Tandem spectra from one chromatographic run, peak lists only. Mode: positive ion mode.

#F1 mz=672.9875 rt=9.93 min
Product m/z    height %
669.972        100
669.468        96
670.470        53
670.977        18
670.545        15
80.952         15
525.349        14
107.970        12
108.089        12
87.051         12
484.319        12
284.813        10
416.277        10

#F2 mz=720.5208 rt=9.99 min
Product m/z    height %
133.089        100
117.095        85
696.217        54

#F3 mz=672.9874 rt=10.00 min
Product m/z    height %
669.466        100
669.970        95
670.461        80
117.096        39
467.305        28
670.960        24
467.812        21
671.428        21
345.214        19
525.372        18
175.132        18

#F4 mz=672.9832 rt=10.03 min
Product m/z    height %
669.966        100
669.462        49
670.456        36
117.095        35
670.963        31
284.813        23
554.863        22
175.138        19
403.254        19
438.297        18
505.332        18
467.319        17
554.376        17
409.266        17
547.366        16
541.352        15

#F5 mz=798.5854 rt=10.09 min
Product m/z    height %
137.112        100
795.541        99
796.554        88
525.354        84
679.454        77
117.095        73
175.137        68
87.048         63
389.253        63
342.774        62
215.148        59
409.266        59
518.350        59
206.142        58
496.331        58
195.152        57
132.100        57
779.884        56

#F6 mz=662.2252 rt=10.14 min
Product m/z    height %
438.286        100
284.816        98
577.386        93
612.419        91
175.136        90
641.430        86
117.095        81
374.232        81
377.216        72

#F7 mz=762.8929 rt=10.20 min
Product m/z    height %
409.268        100
721.485        83
438.291        80
721.735        79
496.826        76
621.415        74
554.373        70
496.332        59
380.249        57
737.509        56
117.095        48
525.348        46
175.136        45
721.981        45
467.308        45
447.296        42
721.235        42
438.796        41

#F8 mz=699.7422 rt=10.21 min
Product m/z    height %
697.480        100
696.727        89
684.973        74
697.798        50
547.871        40
697.227        39
685.223        37
698.161        36

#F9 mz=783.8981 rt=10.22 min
Product m/z    height %
764.195        100
764.870        97
764.532        91
780.283        72
780.776        67
765.193        64
117.095        53
765.525        52
166.133        42
467.312        37
505.345        37
137.111        36
215.152        36
781.015        34
780.527        34
780.839        33
447.295        32
780.193        31

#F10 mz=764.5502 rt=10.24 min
Product m/z    height %
409.267        100
438.287        87
721.494        79
525.347        71
468.313        71
554.373        68
496.839        61
761.538        55
721.736        54
117.095        53
467.315        53
438.798        52
679.453        52
447.291        51
233.178        49
184.891        48
621.407        48
496.329        43

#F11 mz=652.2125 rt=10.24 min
Product m/z    height %
649.098        100
648.770        68
649.437        62
650.407        44
409.266        31
642.424        31
649.773        29
613.411        28
184.892        25
467.809        24
371.172        23

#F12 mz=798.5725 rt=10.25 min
Product m/z    height %
402.262        100
115.079        94
758.264        77
460.302        76
496.318        69
313.201        67
783.892        66
489.323        62
175.134        57
233.182        56
712.484        53
795.531        53
322.207        52

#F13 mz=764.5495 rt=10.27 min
Product m/z    height %
438.286        100
496.330        91
409.269        89
505.344        86
117.096        83
621.416        78
721.485        70
720.990        64
721.739        61
313.196        48
467.812        47
761.510        47
679.450        47
157.124        46
409.771        46
525.354        43
175.138        40
389.250        38

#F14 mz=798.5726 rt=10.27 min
Product m/z    height %
467.314        100
496.327        89
447.301        80
438.285        75
795.545        71
554.370        56
313.201        53
233.175        52
489.314        52
518.350        52
115.079        47
117.095        47
605.907        47
783.538        45
525.344        43
720.370        43
460.298        43
758.774        42

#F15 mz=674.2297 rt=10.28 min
Product m/z    height %
107.970        100
467.309        87

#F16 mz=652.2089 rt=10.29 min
Product m/z    height %
649.437        100
648.770        60
649.110        49
496.331        42
555.360        32
467.308        30
439.285        29
648.685        27
351.222        23
429.281        22
650.420        21
526.337        20
553.863        19

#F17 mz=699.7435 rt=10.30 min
Product m/z    height %
698.138        100
697.800        98
697.469        63
696.723        38
216.924        34
696.466        32
684.957        30
555.376        29
184.888        27
381.738        26
685.203        25

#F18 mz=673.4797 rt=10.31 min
Product m/z    height %
670.966        100
496.327        95
671.445        85
669.981        69

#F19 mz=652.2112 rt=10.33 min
Product m/z    height %
649.103        100
649.436        99
648.767        71
526.853        46
612.407        46
525.358        45
563.372        41
381.242        40
648.928        39

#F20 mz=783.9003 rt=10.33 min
Product m/z    height %
409.268        100
438.289        76
467.311        70
496.338        68
780.277        64
780.525        57
780.022        55
117.095        48
780.792        46
764.530        46
99.083         45
525.354        44
447.296        43
186.128        42
166.131        42
175.136        41
351.225        40
409.777        39

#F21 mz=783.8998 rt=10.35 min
Product m/z    height %
525.352        100
780.528        69
380.246        65
409.269        64
467.308        62
438.291        58
496.333        57
583.399        48
764.201        43
351.228        41
737.498        41
117.095        38
525.856        37
554.375        36
467.810        34
175.136        30
496.826        30
583.902        29

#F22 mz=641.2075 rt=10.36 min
Product m/z    height %
639.417        100
638.758        86
80.951         38
637.933        35
639.104        34
637.791        33

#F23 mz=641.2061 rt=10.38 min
Product m/z    height %
639.434        100
638.764        94
117.095        69
639.099        68
637.934        52

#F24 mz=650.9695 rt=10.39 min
Product m/z    height %
649.416        100
647.438        85
467.304        69
648.439        67
647.936        47
117.094        45
108.089        41
648.174        40
380.243        39
80.954         36
649.103        36
583.406        36

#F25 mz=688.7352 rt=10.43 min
Product m/z    height %
685.219        100
685.459        100
504.835        66
685.714        63
195.153        60
641.426        58
685.972        54
417.260        53
487.328        45
686.475        45
115.080        45

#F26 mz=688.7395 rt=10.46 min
Product m/z    height %
467.313        100
569.394        92
685.207        83
685.496        76
438.291        74
673.489        73
685.975        72
99.085         66
686.462        65

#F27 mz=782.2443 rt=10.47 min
Product m/z    height %
496.325        100
779.525        83
467.815        72
467.317        69
554.368        69
409.270        68
389.253        62
583.391        62
525.359        56
496.838        48
563.377        48
737.501        48
380.250        47
157.126        46
409.767        44
679.463        42
780.276        42
505.337        38

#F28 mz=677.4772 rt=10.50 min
Product m/z    height %
673.962        100
674.213        95
674.460        84
117.094        27
675.468        27
81.034         23
447.303        21
675.435        21
157.109        20
389.252        19
674.711        19
468.314        18

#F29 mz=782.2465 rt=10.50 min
Product m/z    height %
467.310        100
496.331        70
409.268        59
447.292        54
438.287        51
737.503        47
389.256        42
525.854        37
583.402        37
117.094        37
779.529        37
621.425        36
563.377        35
525.353        34
680.463        34
186.130        32
467.813        31
380.248        29

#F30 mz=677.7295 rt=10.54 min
Product m/z    height %
674.205        100
216.925        71
674.452        54
675.450        47
674.725        38
674.940        31
215.146        28
526.351        28
675.975        28
137.111        27
663.208        26
613.400        25

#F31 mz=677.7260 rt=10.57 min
Product m/z    height %
674.203        100
674.461        98
675.459        65
674.706        62
612.424        55
584.396        54
438.284        51
380.245        47
176.067        44
80.952         41
108.090        38
377.242        37
663.215        37
489.318        35
467.313        33
675.977        33
673.957        32

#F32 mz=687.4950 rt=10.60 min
Product m/z    height %
685.482        100
684.467        83
554.370        66
446.291        63
684.969        53
389.245        47
255.159        45
612.432        44
612.918        42

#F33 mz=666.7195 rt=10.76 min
Product m/z    height %
663.448        100
663.199        65
664.434        27
662.962        26
489.330        25
664.473        20
233.183        20
158.966        19
117.094        19
419.261        17
663.706        16
663.960        16
651.940        16
663.115        15

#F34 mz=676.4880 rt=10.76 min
Product m/z    height %
673.707        100
673.955        99
673.464        90
674.220        54
467.312        43
525.349        34
409.267        32
438.292        32
496.330        29
621.416        29
380.247        28
548.364        28
175.135        27
438.794        27
554.870        27
674.092        27
674.462        26
583.402        26

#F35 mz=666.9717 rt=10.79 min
Product m/z    height %
663.446        100
664.436        63
663.200        44
663.700        34
435.258        34
431.279        29
583.388        28
496.316        26
665.418        25
664.935        25

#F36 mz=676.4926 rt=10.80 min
Product m/z    height %
673.701        100
674.205        56
673.954        48
525.845        47
673.459        43
409.269        36
673.125        35
612.421        34
496.320        32
577.387        30
380.243        29
331.215        27
157.128        26
674.103        26
525.348        26
641.940        26

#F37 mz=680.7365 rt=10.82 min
Product m/z    height %
677.711        100
677.960        80
677.458        72
678.211        51
678.457        28
678.711        11
677.648        6
678.151        5
678.960        5
678.537        4

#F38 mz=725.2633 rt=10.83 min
Product m/z    height %
721.497        100
721.986        48
722.737        46
401.254        42

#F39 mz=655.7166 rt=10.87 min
Product m/z    height %
652.200        100
652.453        67
652.945        58
653.474        44
90.982         29

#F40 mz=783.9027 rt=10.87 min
Product m/z    height %
467.305        100
226.954        88
496.326        84
736.252        79

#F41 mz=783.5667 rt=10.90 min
Product m/z    height %
438.290        100
780.531        96
505.324        81

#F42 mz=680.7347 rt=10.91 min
Product m/z    height %
677.708        100
677.959        71
677.459        59
678.211        42
678.460        27
666.702        8
678.710        7
677.805        5
678.117        4
678.965        4
666.451        3
666.955        3

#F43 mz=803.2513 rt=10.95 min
Product m/z    height %
438.285        100
784.210        100
583.392        84

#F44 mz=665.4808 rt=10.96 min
Product m/z    height %
662.451        100
662.703        99
663.441        93
662.953        68
663.199        39
226.951        26
663.707        19
447.292        19
663.780        17
663.112        15
662.779        14
663.660        13
584.890        11
158.971        11

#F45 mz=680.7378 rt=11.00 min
Product m/z    height %
677.707        100
677.959        67
677.457        45
678.211        38
678.457        22
678.712        11
666.951        6
666.703        4
677.217        4
677.804        4
467.306        4
678.961        3
676.924        3
216.926        3

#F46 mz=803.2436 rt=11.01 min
Product m/z    height %
525.351        100
409.274        66
554.367        51
583.895        51
727.486        49
641.426        48
467.297        46

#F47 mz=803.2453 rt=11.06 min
Product m/z    height %
467.309        100
226.956        67
554.378        52
380.253        51
409.268        50
800.572        44

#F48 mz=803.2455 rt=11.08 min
Product m/z    height %
496.336        100
737.511        84
583.399        81
216.929        74
447.295        70
467.307        63
468.317        63
525.353        63
554.365        61
409.268        60
554.881        55
438.295        54
117.096        52

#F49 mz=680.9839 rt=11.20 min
Product m/z    height %
677.960        100
677.456        98
677.715        76
679.453        73
216.926        50
678.446        43
226.952        27
666.703        27
678.196        21

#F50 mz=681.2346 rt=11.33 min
Product m/z    height %
679.457        100
226.957        51
677.713        46
677.438        29
678.459        29
170.031        25
90.980         23
218.918        23
216.924        23
612.937        21
666.460        20

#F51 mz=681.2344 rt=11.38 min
Product m/z    height %
679.452        100
467.313        53
677.709        43
678.450        36
677.469        35
226.953        33
170.030        26
677.665        26
678.204        24

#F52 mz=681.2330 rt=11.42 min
Product m/z    height %
679.456        100
677.710        83
80.953         36
677.462        27
525.354        25
678.460        25
677.971        25
678.117        23

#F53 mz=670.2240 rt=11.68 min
Product m/z    height %
226.954        100
666.713        79
667.213        41
158.967        39
666.964        36

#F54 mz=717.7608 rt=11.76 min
Product m/z    height %
714.738        100
713.991        89
226.956        83
714.246        51
158.970        47
216.926        41
715.481        36

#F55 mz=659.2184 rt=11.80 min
Product m/z    height %
216.927        100
657.450        64

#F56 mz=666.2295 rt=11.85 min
Product m/z    height %
226.955        100
158.967        52
663.441        49
664.441        35
467.318        27
421.274        22
163.001        21

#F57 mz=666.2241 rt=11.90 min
Product m/z    height %
226.955        100
663.435        89
158.967        71
664.430        52
170.034        26
556.070        24
663.953        24
342.220        24

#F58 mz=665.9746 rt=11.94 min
Product m/z    height %
226.956        100
663.458        76
663.432        69
664.442        51
158.969        41
216.928        39
90.981         32

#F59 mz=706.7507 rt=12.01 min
Product m/z    height %
703.243        100
226.955        54
170.035        39

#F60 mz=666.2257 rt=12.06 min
Product m/z    height %
226.953        100
663.443        79
158.970        42
170.033        36
90.980         35
664.425        34
648.192        22
663.784        22
218.920        22
662.435        22

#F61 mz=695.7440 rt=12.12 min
Product m/z    height %
226.955        100
158.967        85
216.926        78
218.922        60
693.246        32
612.408        31
352.802        29
693.459        28

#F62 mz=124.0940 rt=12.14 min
Product m/z    height %
124.091        100
122.100        73
106.069        32
121.092        26
83.065         25
107.073        17
79.060         14
120.083        8
108.070        8
105.049        7
82.070         6
77.044         4
110.086        4
95.052         3

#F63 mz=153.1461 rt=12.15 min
Product m/z    height %
153.142        100
125.110        12
96.084         9
124.091        8
111.095        6
98.088         5
136.104        5
151.125        5
94.070         4
123.094        3
83.066         3
110.086        3
138.119        2
109.079        2
95.066         2
97.076         2

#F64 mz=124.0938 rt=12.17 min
Product m/z    height %
124.090        100
122.099        50
83.065         40
121.091        23
107.074        11
106.070        9
79.059         9
105.048        5
109.080        5
120.084        4
84.067         4
64.931         3
108.073        3
110.088        3
77.042         3
95.054         2
82.067         2
106.049        2

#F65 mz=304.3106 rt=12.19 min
Product m/z    height %
91.058         100
212.241        85
213.243        11

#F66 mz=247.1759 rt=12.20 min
Product m/z    height %
124.090        100
148.090        18
165.116        13
107.064        8
189.118        5
125.095        4
149.093        3

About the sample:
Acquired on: impact
Method: LC-MS C18 positive ESI, maXis Impact
Run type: blank
